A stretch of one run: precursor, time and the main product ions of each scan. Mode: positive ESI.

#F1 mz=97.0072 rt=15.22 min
{"mzs": [55.0630, 57.9168, 62.9547, 74.9693, 78.9970, 79.0541, 97.0075], "intensities": [35, 35, 38, 36, 1000, 42, 145]}

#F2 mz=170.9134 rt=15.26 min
{"mzs": [60.8931, 83.0718, 104.0467, 113.9630, 120.0235, 129.9586, 139.8993, 143.9744, 147.8351, 152.8630, 152.9034, 154.0499, 157.9651, 164.9341, 170.9141], "intensities": [6, 6, 8, 7, 41, 16, 7, 16, 7, 34, 156, 49, 9, 7, 1000]}

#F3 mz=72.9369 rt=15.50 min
{"mzs": [54.3676, 55.7240, 58.5961, 59.3571, 65.3842, 66.2718, 71.0959], "intensities": [803, 1000, 756, 814, 694, 896, 825]}

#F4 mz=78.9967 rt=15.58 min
{"mzs": [52.0639, 52.8312, 53.7974, 54.6067, 56.5360, 58.5237, 63.1939, 65.3387, 66.3101, 70.0572, 72.3811, 74.1716, 75.1199, 76.8208], "intensities": [981, 786, 705, 761, 899, 781, 906, 867, 802, 834, 906, 1000, 803, 888]}

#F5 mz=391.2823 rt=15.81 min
{"mzs": [118.9669, 119.9752, 120.0237, 145.8994, 149.0234, 166.1184, 167.0337, 208.0190, 279.1593, 285.2140, 304.8036, 310.8473, 311.8466, 328.8575, 347.9715, 348.8580, 350.7477, 359.2910, 368.7580, 372.8018, 372.8149, 373.7505], "intensities": [46, 100, 1000, 52, 264, 51, 73, 50, 217, 49, 50, 166, 44, 122, 82, 62, 128, 47, 185, 85, 61, 110]}

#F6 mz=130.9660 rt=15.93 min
{"mzs": [112.9559, 120.0237, 130.9665], "intensities": [1000, 198, 556]}

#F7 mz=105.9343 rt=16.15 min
{"mzs": [73.0077, 73.9448, 75.0042, 87.9445, 89.0986, 100.0497, 105.9343], "intensities": [136, 147, 115, 1000, 131, 140, 210]}

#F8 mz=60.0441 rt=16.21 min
{"mzs": [57.0344, 58.1567], "intensities": [1000, 895]}

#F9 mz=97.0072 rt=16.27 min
{"mzs": [56.0625, 72.9539, 75.0875, 78.9969, 97.0074], "intensities": [35, 30, 35, 1000, 110]}

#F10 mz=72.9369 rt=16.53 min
{"mzs": [50.4402, 51.8465, 51.9878, 53.9392, 55.0724, 63.2592, 65.0920, 65.5030, 66.1474, 67.1328, 68.7864, 69.1032, 71.0411, 71.2955], "intensities": [873, 936, 895, 876, 984, 970, 854, 938, 897, 860, 895, 876, 1000, 843]}

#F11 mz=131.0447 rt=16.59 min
{"mzs": [89.9398, 112.9558, 119.9507, 120.0236], "intensities": [36, 1000, 20, 175]}

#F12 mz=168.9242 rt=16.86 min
{"mzs": [56.9243, 60.8918, 71.0520, 120.0236, 123.0798, 125.9736, 127.0389, 136.0633, 139.9529, 140.0706, 140.9524, 141.0661, 141.0753, 149.9209, 150.9076, 150.9137, 151.0753, 151.1114, 151.8958, 158.9633, 163.1856, 168.9249], "intensities": [23, 22, 21, 77, 27, 1000, 92, 29, 84, 26, 31, 33, 24, 21, 30, 27, 85, 40, 48, 57, 23, 458]}

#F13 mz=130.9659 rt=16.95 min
{"mzs": [89.9399, 112.9558, 120.0236, 130.9665], "intensities": [32, 1000, 168, 597]}

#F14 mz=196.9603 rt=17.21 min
{"mzs": [63.9774, 91.9004, 98.9842, 120.0236, 120.9651, 136.0501, 137.0347, 154.0614, 168.9187, 169.0852, 169.9064, 170.9144, 170.9325, 178.9095, 179.1066, 179.9283, 180.0405, 180.9103, 180.9285, 184.9110, 194.0718], "intensities": [61, 72, 336, 808, 76, 69, 88, 100, 226, 79, 73, 173, 268, 188, 70, 97, 1000, 86, 230, 132, 65]}

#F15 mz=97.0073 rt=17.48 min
{"mzs": [55.0589, 55.9344, 58.9704, 78.9969, 79.0543, 80.9715, 97.0074], "intensities": [49, 40, 38, 1000, 47, 42, 111]}

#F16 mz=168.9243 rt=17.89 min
{"mzs": [86.0601, 104.0683, 106.0915, 119.9509, 120.0237, 123.0804, 125.9737, 126.9773, 127.0391, 139.9530, 140.9527, 141.0552, 141.0665, 145.9724, 150.9076, 150.9142, 151.0214, 151.0756, 151.8960, 157.0311, 158.9637, 168.9250], "intensities": [40, 22, 20, 23, 316, 41, 1000, 37, 74, 66, 39, 22, 28, 21, 23, 30, 23, 66, 22, 25, 42, 496]}

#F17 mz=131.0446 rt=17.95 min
{"mzs": [89.9398, 112.9558, 120.0236], "intensities": [31, 1000, 158]}

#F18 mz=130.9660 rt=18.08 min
{"mzs": [89.9397, 112.9558, 120.0235, 130.9664], "intensities": [36, 1000, 168, 631]}

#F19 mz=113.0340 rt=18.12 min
{"mzs": [59.9183, 64.9127, 67.9915, 71.9293, 79.9878, 90.9294, 91.9554, 95.0491, 95.0853, 98.9567, 109.9373], "intensities": [192, 222, 188, 224, 218, 221, 341, 1000, 389, 230, 207]}

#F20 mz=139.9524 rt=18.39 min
{"mzs": [60.9132, 82.0237, 83.1038, 89.9496, 95.9168, 95.9734, 98.9614, 100.9056, 102.9809, 107.0314, 116.9719, 119.9510, 119.9755, 120.0237, 121.0285, 121.1016, 121.9717, 122.0712, 122.9265, 123.0554, 126.9676], "intensities": [31, 27, 34, 29, 34, 137, 536, 33, 35, 33, 141, 49, 69, 1000, 48, 50, 106, 57, 36, 47, 314]}

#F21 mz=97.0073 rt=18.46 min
{"mzs": [78.9970, 97.0076], "intensities": [1000, 136]}

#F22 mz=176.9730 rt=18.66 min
{"mzs": [120.0237, 121.1015, 133.0077, 138.0341, 149.0234, 149.0390, 153.9470, 158.9509, 158.9613, 159.0710, 159.1165, 159.9821, 160.1122, 176.9721], "intensities": [1000, 22, 64, 33, 62, 74, 29, 27, 63, 835, 40, 28, 67, 58]}

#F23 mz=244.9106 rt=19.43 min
{"mzs": [85.0760, 120.0237, 163.9944, 165.9923, 209.1650, 227.1755, 227.8841], "intensities": [152, 23, 920, 1000, 68, 55, 79]}

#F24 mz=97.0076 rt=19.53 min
{"mzs": [51.9689, 58.9232, 78.9970, 80.0122, 97.0076], "intensities": [20, 21, 1000, 23, 99]}

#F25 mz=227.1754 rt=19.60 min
{"mzs": [58.0647, 59.0766, 61.9829, 67.0863, 69.8995, 86.9636, 94.9005, 120.0236, 163.2063, 172.1809, 190.8832, 197.2128, 199.8527, 210.1683, 210.8748], "intensities": [48, 26, 27, 25, 20, 23, 21, 673, 25, 26, 21, 23, 112, 1000, 30]}

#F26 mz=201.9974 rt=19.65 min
{"mzs": [94.0651, 108.0443, 184.0757], "intensities": [27, 1000, 101]}

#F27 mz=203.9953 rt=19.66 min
{"mzs": [53.9898, 57.0052, 79.9557, 102.8541, 102.9336, 108.0445, 109.0478, 110.0486, 110.0509, 110.8922, 120.0237, 142.0191, 147.9150, 158.0403, 162.9689, 162.9865, 164.9209, 174.1483, 186.0548, 186.0824, 186.9867, 190.9077], "intensities": [40, 41, 42, 39, 44, 212, 326, 147, 146, 48, 1000, 44, 37, 40, 152, 55, 37, 39, 54, 67, 72, 41]}

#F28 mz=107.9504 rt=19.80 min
{"mzs": [58.0646, 61.0871, 78.9969, 80.9649, 89.9399], "intensities": [49, 49, 123, 41, 1000]}

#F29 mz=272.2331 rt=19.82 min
{"mzs": [61.8905, 106.1296, 120.0237, 125.8806, 128.1435, 165.0085, 169.1006, 180.8738, 192.8845, 193.9300, 195.1370, 228.9790, 230.8812, 248.8918, 253.8836, 253.8970, 254.0956, 254.8762, 255.0132, 255.1701], "intensities": [40, 43, 1000, 41, 85, 41, 35, 43, 43, 162, 42, 84, 52, 125, 35, 175, 40, 371, 57, 218]}

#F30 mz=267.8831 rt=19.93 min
{"mzs": [72.1050, 79.9132, 95.0782, 98.0125, 113.1406, 120.0237, 125.8390, 128.9544, 132.0277, 136.0620, 138.0339, 152.9855, 186.7733, 225.9442, 250.1954, 250.8732, 250.8811, 250.9678, 251.0419, 262.9326], "intensities": [32, 39, 35, 34, 39, 1000, 37, 37, 36, 58, 42, 33, 37, 78, 42, 50, 130, 232, 145, 39]}

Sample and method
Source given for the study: environmental samples
MS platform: LTQ Orbitrap Velos Pro
This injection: time: day 21; material: stream water; treatment: DBNPA biocide; health: hydraulic fracturing unimpacted; setting: East Elk stream; microcosm type: biotic
Title: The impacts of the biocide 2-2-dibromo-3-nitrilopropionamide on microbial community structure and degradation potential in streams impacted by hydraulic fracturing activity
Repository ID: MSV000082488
